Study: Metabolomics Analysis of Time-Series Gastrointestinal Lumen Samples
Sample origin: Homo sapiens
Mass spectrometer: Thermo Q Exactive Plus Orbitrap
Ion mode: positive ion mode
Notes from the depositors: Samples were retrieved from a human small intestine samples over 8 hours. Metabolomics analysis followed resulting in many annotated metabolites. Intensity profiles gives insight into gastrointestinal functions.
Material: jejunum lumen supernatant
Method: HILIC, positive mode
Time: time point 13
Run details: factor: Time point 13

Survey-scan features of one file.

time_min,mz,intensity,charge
3.31,162.1029,4.0e5,-
3.31,123.1002,2.9e6,-
3.31,91.0694,2.0e6,1
3.31,87.0442,1.4e6,1
3.32,214.1227,4.9e5,1
3.36,88.0759,2.9e6,-
3.36,178.1231,7.0e5,-
3.36,185.0813,6.3e5,-
3.36,167.0707,4.1e5,-
3.36,77.0388,1.3e6,-
3.36,191.0707,5.6e5,1
3.36,107.0732,4.1e5,-
3.37,88.1123,8.3e5,-
3.38,141.0007,2.4e6,-
3.38,123.0917,4.5e5,-
3.39,74.0966,1.7e6,-
3.39,266.1030,1.1e6,1
3.39,101.0793,5.6e5,-
3.39,118.0654,2.7e6,-
3.39,424.3430,8.4e5,1
3.39,431.3848,4.4e5,-
3.39,122.1012,4.0e5,-
3.40,570.3109,6.1e5,1
3.42,230.1030,1.7e6,1
3.42,403.3620,2.6e6,-
3.44,400.3432,6.8e5,1
3.44,88.0760,2.8e6,-
3.44,77.0388,1.5e6,-
3.44,102.1280,1.3e6,-
3.44,404.3655,7.4e5,1
3.44,214.0308,5.9e5,-
3.45,88.1123,8.5e5,-
3.46,123.1000,1.8e6,-
3.46,224.0923,6.8e5,1
3.47,77.0388,1.4e6,-
3.47,398.3275,5.9e5,-
3.47,214.1471,5.8e5,-
3.47,239.1032,4.1e5,-
3.48,74.0966,1.8e6,-
3.50,431.3933,1.0e6,1
3.50,319.1296,5.5e5,-
3.50,118.0655,2.5e6,-
3.51,88.0759,2.8e6,-
3.51,88.1123,7.9e5,-
3.51,154.0503,3.9e5,-
3.52,141.0007,2.3e6,1
3.53,310.1506,8.0e5,1
3.53,287.0745,5.7e5,-
3.53,426.3589,1.1e6,1
3.53,214.0304,4.5e5,-
3.54,296.1349,1.6e6,1
3.54,232.1339,3.8e5,1
3.55,386.3274,4.5e5,1
3.56,88.1123,8.2e5,-
3.56,164.1075,1.3e6,-
3.58,212.1037,2.2e6,1
3.58,534.3472,4.4e5,1
3.59,195.0769,9.4e5,-
3.59,214.0348,5.2e5,-
3.59,164.0533,4.7e5,-
3.60,209.0928,8.5e5,1
3.60,271.1772,5.6e5,1
3.60,259.2024,4.5e5,1
3.60,116.1073,4.5e5,-
3.61,342.2649,7.0e5,1
3.62,88.1123,7.7e5,-
3.63,118.0654,2.7e6,-
3.63,242.1005,5.9e5,-
3.63,166.1231,4.6e5,-
3.63,424.3431,4.5e5,1
3.65,245.0961,5.5e5,1
3.66,88.0759,3.0e6,-
3.66,358.2961,2.6e6,1
3.66,124.0872,4.0e5,-
3.67,178.1343,1.6e6,1
3.67,403.3623,1.3e6,1
3.67,120.0811,1.0e6,1
3.67,88.1123,8.1e5,-
3.67,382.2962,8.0e5,1
3.67,431.3851,6.2e5,-
3.67,184.1087,4.6e5,-
3.68,375.3307,2.5e6,1
3.68,74.0966,1.6e6,-
3.68,370.2962,1.6e6,1
3.68,214.0316,5.4e5,-
3.69,88.1123,7.5e5,1
3.70,150.0917,8.7e5,-
3.70,134.0967,4.4e5,-
3.71,60.0447,7.6e5,-
3.72,88.0759,2.9e6,-
3.72,465.3333,5.4e5,-
3.72,74.0966,1.7e6,-
3.72,245.1502,7.5e5,1
3.72,290.2082,5.6e5,1
3.75,168.0659,5.9e5,-
3.76,88.1123,8.0e5,-
3.77,88.0759,2.9e6,-
3.78,118.0654,2.8e6,-
3.80,101.0793,6.1e5,-
3.80,74.0966,1.6e6,-
